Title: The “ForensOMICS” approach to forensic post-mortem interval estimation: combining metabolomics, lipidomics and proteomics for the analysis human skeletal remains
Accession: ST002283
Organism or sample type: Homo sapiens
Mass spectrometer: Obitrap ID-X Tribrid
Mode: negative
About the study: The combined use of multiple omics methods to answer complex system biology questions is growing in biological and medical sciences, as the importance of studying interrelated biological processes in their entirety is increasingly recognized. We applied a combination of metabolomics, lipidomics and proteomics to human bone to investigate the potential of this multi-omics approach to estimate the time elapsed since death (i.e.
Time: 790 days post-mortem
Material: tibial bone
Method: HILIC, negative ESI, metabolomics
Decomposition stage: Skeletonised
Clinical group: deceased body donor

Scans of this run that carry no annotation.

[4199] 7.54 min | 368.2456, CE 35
strong (>30%): 224.0760 296.0967 324.0915
medium (5-30%): 79.8834 129.9747 183.0492

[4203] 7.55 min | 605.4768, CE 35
strong (>30%): 100.9330 115.9200 158.9747
medium (5-30%): 88.8867 241.3064 325.1963 357.6833 443.2669 524.4115 538.7686

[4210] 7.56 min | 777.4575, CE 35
strong (>30%): 290.0862 581.1812 717.5794 777.4579
medium (5-30%): 87.0081 156.1530 184.0868 184.1415 246.8271 265.1366 305.9985 318.7530 540.2932 573.0615

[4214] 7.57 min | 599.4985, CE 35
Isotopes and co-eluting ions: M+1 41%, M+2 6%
strong (>30%): 173.1868 174.9547 268.0265 378.2014 463.2712 538.9774 553.3214 584.4828
medium (5-30%): 162.0148

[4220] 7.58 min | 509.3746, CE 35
strong (>30%): 174.9552 304.9124
medium (5-30%): 125.1183 145.8267 146.9603 371.4576 389.2201 430.9049 474.7797

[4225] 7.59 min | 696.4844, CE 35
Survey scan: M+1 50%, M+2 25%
strong (>30%): 100.9329 115.9199 158.9744
medium (5-30%): 103.0447 121.0315 124.0986 150.1822 162.1485 198.1246 202.8667 336.0233 499.9025

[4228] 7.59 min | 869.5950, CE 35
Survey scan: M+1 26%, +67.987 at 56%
strong (>30%): 112.9849 183.2241 191.9641 256.3117 260.9145 275.8120 287.3197 319.2612 459.7358 471.8877 589.5456 620.5106 697.7782 856.1190

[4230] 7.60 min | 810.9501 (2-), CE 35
strong (>30%): 173.4034
medium (5-30%): 173.4129 284.5436 296.4174 475.3182 603.1617 656.7295 657.5428 783.1495 1015.4821 1152.3766 1355.3762 1540.8983 1576.9022

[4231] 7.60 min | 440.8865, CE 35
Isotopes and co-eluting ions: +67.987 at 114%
strong (>30%): 146.9604 174.9550 304.9124
medium (5-30%): 101.9498 146.9661 221.0314 279.7142

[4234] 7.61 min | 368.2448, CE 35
strong (>30%): 224.0761 296.0976 324.0911
medium (5-30%): 62.9436 138.8956 139.9695 150.9888 168.0204 199.0449 284.9373

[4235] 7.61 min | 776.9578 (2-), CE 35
strong (>30%): 173.4054 716.5762 776.9559
medium (5-30%): 131.2755 179.9813 284.2203 290.0859 300.8995 479.3691 581.1815 643.7333 991.6589 1017.7816 1203.6910

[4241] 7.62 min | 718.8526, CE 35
strong (>30%): 174.9564 242.9442 310.8710 672.3645
medium (5-30%): 130.8567 174.9489 179.0329 269.0572 378.9174 432.1693

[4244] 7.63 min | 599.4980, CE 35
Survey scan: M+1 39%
strong (>30%): 463.2713 492.0614 553.3235
medium (5-30%): 81.9578 130.8743 170.1755 174.9548 293.3094

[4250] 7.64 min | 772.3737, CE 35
strong (>30%): 462.2843 594.3807 726.4783
medium (5-30%): 100.9329 115.9199 158.9743 338.3354 375.2388 458.1927 489.3250
weak (<5%): 160.9563 179.1467 196.7660 431.4576

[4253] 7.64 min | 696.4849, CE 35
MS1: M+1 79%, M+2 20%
strong (>30%): 100.9329 115.9198 158.9744
medium (5-30%): 151.1613 285.8091 626.9453 657.8536

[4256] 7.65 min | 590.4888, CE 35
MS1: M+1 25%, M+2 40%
strong (>30%): 180.9719 195.0864 212.7736 298.6808 500.6744 549.0511 554.5150 590.4815

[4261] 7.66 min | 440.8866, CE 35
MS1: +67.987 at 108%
strong (>30%): 174.9550 304.9123
medium (5-30%): 94.9793 122.9707 143.8641 146.9604 170.8782 187.8722

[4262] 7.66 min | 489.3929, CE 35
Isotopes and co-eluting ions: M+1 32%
strong (>30%): 489.3926
medium (5-30%): 84.8712 87.0917 112.9850 216.9426 284.9272

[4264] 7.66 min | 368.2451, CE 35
strong (>30%): 224.0762 296.0972 324.0921
medium (5-30%): 166.1545 172.0039 173.0132

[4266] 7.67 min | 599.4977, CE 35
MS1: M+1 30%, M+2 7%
strong (>30%): 554.5126
medium (5-30%): 225.2210 464.2754
weak (<5%): 118.9499 239.2363 253.2160 296.2592 300.2882 308.9723 311.3614 360.8467 515.8831 554.3241 554.3688

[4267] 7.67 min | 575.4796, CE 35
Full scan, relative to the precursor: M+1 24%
strong (>30%): 119.1131 122.0909 174.9549 248.8503 269.8917 511.0824 575.4836

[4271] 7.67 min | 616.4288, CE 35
strong (>30%): 78.9183 480.2954 570.3449
medium (5-30%): 375.2378 462.2849 554.3156
weak (<5%): 108.8911 124.9856 214.2071

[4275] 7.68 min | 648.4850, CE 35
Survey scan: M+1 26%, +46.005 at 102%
strong (>30%): 110.9751
medium (5-30%): 192.0164 195.9965 227.2742 239.9025 258.1229 337.8219 458.9123 480.2962 511.5271 513.2424 548.1597 614.0075 615.6219

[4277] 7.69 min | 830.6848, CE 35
strong (>30%): 221.1529 236.1039 293.1740 770.5690
medium (5-30%): 100.0995 124.9039 142.8543 152.0349 188.1040 262.1755 268.9501 665.3147

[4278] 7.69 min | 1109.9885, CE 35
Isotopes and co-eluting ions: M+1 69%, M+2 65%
strong (>30%): 572.4789
medium (5-30%): 147.8084 196.9076 270.8073 308.9981

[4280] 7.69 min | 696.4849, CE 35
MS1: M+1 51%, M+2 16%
strong (>30%): 100.9329 115.9199 158.9745
weak (<5%): 99.9251 116.9277

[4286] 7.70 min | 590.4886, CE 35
strong (>30%): 86.9471 142.8786 142.8853 201.8480 410.7490 503.5740

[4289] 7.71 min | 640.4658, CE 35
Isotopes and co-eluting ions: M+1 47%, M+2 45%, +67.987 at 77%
strong (>30%): 102.9562
medium (5-30%): 102.0906 174.9543 333.3894 349.7943 350.9068 405.7986 437.9271

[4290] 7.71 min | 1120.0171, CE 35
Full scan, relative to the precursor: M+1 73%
strong (>30%): 536.5020
medium (5-30%): 237.2201 280.2626 582.5057
weak (<5%): 157.9144 164.9741 174.8652 254.2474 268.7225 488.4818 536.5491 587.6817 919.2368 923.5230

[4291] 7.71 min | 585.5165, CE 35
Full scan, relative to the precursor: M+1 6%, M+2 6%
strong (>30%): 539.5129
medium (5-30%): 139.0062 239.2284 264.2404 280.2624 281.2661 282.2702 537.5071 538.5091
weak (<5%): 315.0628 456.7036

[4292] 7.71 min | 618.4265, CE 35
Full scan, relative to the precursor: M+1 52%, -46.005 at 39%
strong (>30%): 80.9163
medium (5-30%): 78.9219 82.0231 194.0481 244.7876 278.9127 480.2926 482.2979 572.3448

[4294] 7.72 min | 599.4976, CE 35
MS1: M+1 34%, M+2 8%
strong (>30%): 127.0556 425.3176 452.6943 463.2728 496.6834 553.3221 555.6248
medium (5-30%): 532.7429

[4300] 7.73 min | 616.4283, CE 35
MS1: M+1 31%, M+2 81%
strong (>30%): 78.9182 480.2950 570.3443
medium (5-30%): 375.2369 462.2845 554.3148
weak (<5%): 115.0025 201.8377 217.8307 218.0428 328.0402 425.8359 531.4763 552.3308

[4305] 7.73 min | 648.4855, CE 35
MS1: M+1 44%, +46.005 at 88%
strong (>30%): 110.9751
weak (<5%): 104.0158 105.9491 134.1110 188.8678 194.1516 251.2755 388.1468

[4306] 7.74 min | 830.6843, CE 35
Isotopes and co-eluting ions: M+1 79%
strong (>30%): 220.1454 221.1533 236.1040 293.1745
medium (5-30%): 106.0686 127.8800 144.8442 153.8745 215.7974 407.9359 480.5616

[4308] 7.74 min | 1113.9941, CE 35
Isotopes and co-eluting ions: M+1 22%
strong (>30%): 137.9724 301.8717 323.9904 456.0795 506.6169 574.4785 575.4797 701.4223 718.3557 970.4348

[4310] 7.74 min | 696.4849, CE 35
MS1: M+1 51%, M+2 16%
strong (>30%): 100.9329 115.9200 158.9746
weak (<5%): 99.9251 116.9277

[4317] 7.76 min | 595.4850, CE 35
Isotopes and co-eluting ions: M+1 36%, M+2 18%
strong (>30%): 80.0908 178.2032 186.9289 189.8537 194.8282 202.8152 212.0264 246.7562 323.8694 410.2508 488.9415 497.6708 560.2442

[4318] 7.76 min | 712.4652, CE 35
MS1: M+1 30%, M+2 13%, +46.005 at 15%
strong (>30%): 146.9613 174.9563
medium (5-30%): 100.9872 112.9856 113.9093 149.8581 212.2689 218.2337 304.9131 413.9330

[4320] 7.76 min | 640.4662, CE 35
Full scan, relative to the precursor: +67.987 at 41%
strong (>30%): 102.9561
medium (5-30%): 80.0597 136.8340 164.9263 243.1602 256.7105 326.3840 342.3259 374.9122 503.3879 511.3318

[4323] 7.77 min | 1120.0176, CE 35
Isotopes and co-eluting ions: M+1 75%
strong (>30%): 536.5023
medium (5-30%): 117.9046 123.9575 152.0743 170.1638 214.7644 244.1483 280.2622 508.7857 915.9868 941.7944

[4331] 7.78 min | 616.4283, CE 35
strong (>30%): 78.9183 480.2953 570.3452
medium (5-30%): 375.2372 462.2847
weak (<5%): 89.9382 143.1185 269.9010 309.0914 399.8208 434.0478 552.3373 554.3124 610.5040

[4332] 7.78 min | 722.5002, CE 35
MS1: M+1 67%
strong (>30%): 100.9337 115.9207 158.9756
medium (5-30%): 101.8961 547.5486 687.4007

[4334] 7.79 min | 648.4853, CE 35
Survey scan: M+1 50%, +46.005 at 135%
strong (>30%): 110.9751
medium (5-30%): 104.9531 117.0630 292.0669 329.2051 338.7147 338.7369 480.2964 509.2349 515.1721 528.8158 612.3902 612.5476

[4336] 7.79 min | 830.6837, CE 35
strong (>30%): 92.9849 130.0507 165.8078 267.2306 293.1744 459.8663

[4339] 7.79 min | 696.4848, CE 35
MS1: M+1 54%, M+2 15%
strong (>30%): 100.9329 115.9200 158.9745
weak (<5%): 99.9251 116.9278

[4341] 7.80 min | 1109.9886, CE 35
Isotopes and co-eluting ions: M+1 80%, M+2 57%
strong (>30%): 141.9162 192.1299 228.2070 318.3049 426.3822 572.4796 814.4617 848.1840

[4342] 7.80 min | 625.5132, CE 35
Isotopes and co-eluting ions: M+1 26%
strong (>30%): 127.0875 146.8262 180.7809 238.2125 265.0835 315.0610 398.4512 462.3484 579.2544

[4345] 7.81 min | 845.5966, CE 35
strong (>30%): 100.9329 112.9851 178.8276 214.2166 237.8568 244.9757 253.0850 254.1286 275.1572 339.9886 401.7345 460.9671 578.0140 757.1933

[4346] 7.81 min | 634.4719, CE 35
strong (>30%): 95.8695 96.9594 113.0032 165.8008 169.0032 183.1193 299.2554 308.0155 324.1806 372.2638 489.0284 598.5439

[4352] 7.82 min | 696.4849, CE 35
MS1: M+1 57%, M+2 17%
strong (>30%): 112.9857 281.2491 631.4942
medium (5-30%): 126.9647 152.9952 179.9995 263.0965 299.2599 310.3057 513.8117 533.9648 563.5065 634.7416

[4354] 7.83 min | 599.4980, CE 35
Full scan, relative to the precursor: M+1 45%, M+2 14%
strong (>30%): 463.2718 553.3201 599.4969
medium (5-30%): 123.9975 207.8864 296.2821 326.9131 454.4282 505.2801 520.7224

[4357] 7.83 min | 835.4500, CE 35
strong (>30%): 699.5580 789.6071
medium (5-30%): 112.9849 120.9936 125.0527 135.9434 163.0483 242.7614 281.2473 302.9897 305.8472 397.2208 631.4879 675.8313

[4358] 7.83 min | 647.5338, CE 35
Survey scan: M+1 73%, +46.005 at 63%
strong (>30%): 84.0086 220.7418 251.2142 281.2466 395.3515 417.3364 440.4121 562.5156 563.5011 583.0706

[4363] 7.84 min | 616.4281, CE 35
strong (>30%): 480.2953 570.3454
medium (5-30%): 375.2376 462.2848 554.3122
weak (<5%): 78.9184 543.2038 552.5062 568.0764 575.0466

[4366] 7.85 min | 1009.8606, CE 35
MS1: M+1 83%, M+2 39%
strong (>30%): 281.2469 563.5021
medium (5-30%): 299.2573
weak (<5%): 99.0600 121.0135 125.1113 145.8670 189.8817 228.9329 257.1879 271.8215 343.3672 845.3541

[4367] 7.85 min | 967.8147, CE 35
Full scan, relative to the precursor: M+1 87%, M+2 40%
strong (>30%): 281.2470 563.5019
medium (5-30%): 299.2578 392.2630 399.9555 400.8576 467.5084 592.5380 947.2311
weak (<5%): 125.0516 147.1427 176.9627 181.1962

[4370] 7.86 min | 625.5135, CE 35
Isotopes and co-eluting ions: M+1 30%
strong (>30%): 94.9109 116.8904 195.0275 293.1745 315.0608 321.8872 431.1213 447.1584 579.2528 597.8254

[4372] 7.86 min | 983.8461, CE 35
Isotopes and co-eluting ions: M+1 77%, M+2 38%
strong (>30%): 255.2315 537.4870
medium (5-30%): 144.1117 151.1702 190.9584 247.8942 266.1122 373.9548 444.7799 570.7108 695.2852

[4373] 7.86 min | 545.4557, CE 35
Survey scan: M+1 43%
strong (>30%): 545.4559
medium (5-30%): 481.2984 487.4146 499.3078
weak (<5%): 86.1156 90.8875 220.2198 282.9140 462.7801 516.7757

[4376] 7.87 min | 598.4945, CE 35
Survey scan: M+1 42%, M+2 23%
strong (>30%): 177.8777 185.8232 198.1096 208.1474 262.2832 464.2726 508.3232 517.5668 554.3682 576.4044

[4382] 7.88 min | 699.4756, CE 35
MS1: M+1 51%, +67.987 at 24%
strong (>30%): 112.9857 281.2491 631.4941
medium (5-30%): 299.2595 563.5059
weak (<5%): 93.0240 196.0367 242.9032 321.2401 502.0049 585.6308 679.7003

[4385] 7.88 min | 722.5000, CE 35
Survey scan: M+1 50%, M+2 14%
strong (>30%): 100.9336 115.9207 158.9757
medium (5-30%): 101.0814 105.8875 109.9367 174.9590 233.2314 258.9037 529.7390 682.8973

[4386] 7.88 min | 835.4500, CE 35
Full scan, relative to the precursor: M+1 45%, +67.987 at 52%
strong (>30%): 631.4893 699.5578 789.6074
medium (5-30%): 112.9848 178.9061 234.1089 281.2468 341.2074 430.1848 618.4913 755.3860 767.4066 789.4459

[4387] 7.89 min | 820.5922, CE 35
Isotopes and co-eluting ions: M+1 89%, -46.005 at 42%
strong (>30%): 281.2470 563.5021 684.4312
medium (5-30%): 101.0706 161.0276 225.8131 225.8278 288.3555 505.2877 725.1386

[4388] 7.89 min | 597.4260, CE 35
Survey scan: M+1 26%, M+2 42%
strong (>30%): 82.0163 131.1198 217.8438 236.9445 244.2595 286.7650 364.1363 421.0917 434.5161 466.5246 476.8981 481.2621 500.8327 562.9568

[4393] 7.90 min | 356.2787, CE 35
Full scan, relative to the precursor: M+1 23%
strong (>30%): 356.2790
medium (5-30%): 85.9878 87.9846 156.1150 174.0728 220.1223
weak (<5%): 80.8840 98.9381 120.8497 225.0731

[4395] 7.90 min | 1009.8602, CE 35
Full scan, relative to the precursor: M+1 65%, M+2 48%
strong (>30%): 281.2469 563.5017
medium (5-30%): 177.8186 230.2339 283.7556 299.2567 337.7389 359.8686 487.6984 515.1091 558.5394 698.3499 851.5250 908.9349

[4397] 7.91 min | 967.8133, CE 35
strong (>30%): 281.2466 563.5028
medium (5-30%): 132.9021 132.9590 137.0865 173.0108 322.7015 432.7896 707.7742

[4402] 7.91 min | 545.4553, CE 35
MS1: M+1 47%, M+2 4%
strong (>30%): 545.4550
medium (5-30%): 481.2972 487.4134 499.3080
weak (<5%): 91.0378 93.0766 146.9315 151.1735 183.1438 242.7359 250.0137 365.3907 517.7688 541.2270

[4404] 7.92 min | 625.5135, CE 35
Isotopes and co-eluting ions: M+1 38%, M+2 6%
strong (>30%): 105.8644 233.1140 278.7395 293.1745 447.1603

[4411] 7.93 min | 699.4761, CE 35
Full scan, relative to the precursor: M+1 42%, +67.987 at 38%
strong (>30%): 112.9857 281.2490 631.4947
medium (5-30%): 224.7738 253.0312 299.2578 367.2068 540.8891 563.5063

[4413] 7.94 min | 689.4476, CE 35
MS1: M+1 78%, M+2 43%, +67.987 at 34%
strong (>30%): 102.0555 102.9561 139.9344 197.0692 227.0609 256.0836 424.9832 463.2889 553.3376 621.4586 629.7505
medium (5-30%): 125.8749

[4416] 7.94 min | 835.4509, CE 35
strong (>30%): 125.0711 151.8431 159.1581 190.1786 314.1150 337.3027 461.2159 646.0181 699.5580 789.6097
medium (5-30%): 111.0530 112.9848

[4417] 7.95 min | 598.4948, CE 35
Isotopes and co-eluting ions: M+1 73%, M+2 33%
strong (>30%): 173.4037
medium (5-30%): 84.5283 158.7572 159.2606 173.4127 178.3551 184.7969 542.3856 554.6966

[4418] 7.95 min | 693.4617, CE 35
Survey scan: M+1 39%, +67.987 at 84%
strong (>30%): 629.5201 647.5315 693.4596
medium (5-30%): 158.8389 282.1863 381.1941 383.2086 411.2032

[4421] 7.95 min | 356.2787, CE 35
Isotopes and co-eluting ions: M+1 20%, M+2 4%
strong (>30%): 356.2791
medium (5-30%): 85.9878 287.1945 301.1737

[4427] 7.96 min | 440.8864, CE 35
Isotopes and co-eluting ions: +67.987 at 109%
strong (>30%): 174.9551 304.9124
medium (5-30%): 78.9324 117.9265 146.9602 230.1407 270.9771 283.7577 324.1004 361.4036 371.4303 382.4054

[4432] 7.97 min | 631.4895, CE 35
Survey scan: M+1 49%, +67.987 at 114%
strong (>30%): 281.2471 631.4891
medium (5-30%): 128.8578 191.8084 209.2107 259.2549 299.2578 455.3188 486.7923 563.5012

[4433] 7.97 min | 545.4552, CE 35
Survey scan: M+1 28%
strong (>30%): 481.2963 499.3075 545.4545
medium (5-30%): 72.0142 85.8766 127.1645 499.4992

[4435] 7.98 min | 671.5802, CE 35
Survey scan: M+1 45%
strong (>30%): 142.1389 157.0671 194.8958 450.8238 616.7059

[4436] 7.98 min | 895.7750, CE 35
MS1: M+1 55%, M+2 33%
strong (>30%): 281.2466 563.5020
medium (5-30%): 130.8895 152.9381 170.8216 195.9039 285.9005 360.8499 552.7563 691.6328 843.9376

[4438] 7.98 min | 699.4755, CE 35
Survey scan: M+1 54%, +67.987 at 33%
strong (>30%): 100.9337 112.9857 281.2491 631.4934
medium (5-30%): 100.0048 101.9532 115.9206 124.8949 125.0623 134.9712 158.9752 172.8805 291.7366 299.2586

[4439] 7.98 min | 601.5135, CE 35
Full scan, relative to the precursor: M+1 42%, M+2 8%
strong (>30%): 207.2333 246.9669 247.9761 261.1598 331.1462 340.9539 555.3694 587.2957

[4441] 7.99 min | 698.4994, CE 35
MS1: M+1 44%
strong (>30%): 100.9336 115.9207 158.9757
medium (5-30%): 90.1149 122.8634 182.9961 218.0610 251.2202 298.2662 314.2711 374.4359 502.7856 618.0603 696.3259

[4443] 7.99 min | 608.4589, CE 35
strong (>30%): 562.5181
medium (5-30%): 100.9109 139.0453 141.1223 152.1230 154.0171 182.8345 306.2783 562.2281 599.0367

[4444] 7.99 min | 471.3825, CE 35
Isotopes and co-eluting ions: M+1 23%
strong (>30%): 471.3824
medium (5-30%): 130.8839 139.0062 157.9666 244.8899 340.1514

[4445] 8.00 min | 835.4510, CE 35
strong (>30%): 281.2477 631.4882 699.5580
medium (5-30%): 112.9847 198.9958 272.1032 332.6554 460.7591 492.5894 747.0925 789.6121

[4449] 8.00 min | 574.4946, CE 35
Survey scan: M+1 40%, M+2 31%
strong (>30%): 574.4953
medium (5-30%): 106.0786 126.0095 128.0263 251.1882 413.6750

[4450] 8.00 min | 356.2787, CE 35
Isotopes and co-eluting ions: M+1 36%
strong (>30%): 114.8660 147.0800 157.0243 356.2802

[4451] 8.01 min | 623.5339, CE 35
strong (>30%): 84.0085 138.1358 520.3754 531.4393 539.6527
medium (5-30%): 76.9221 81.9541 98.0756 172.9181 203.1679 371.4270 372.1922 381.4445 382.4385
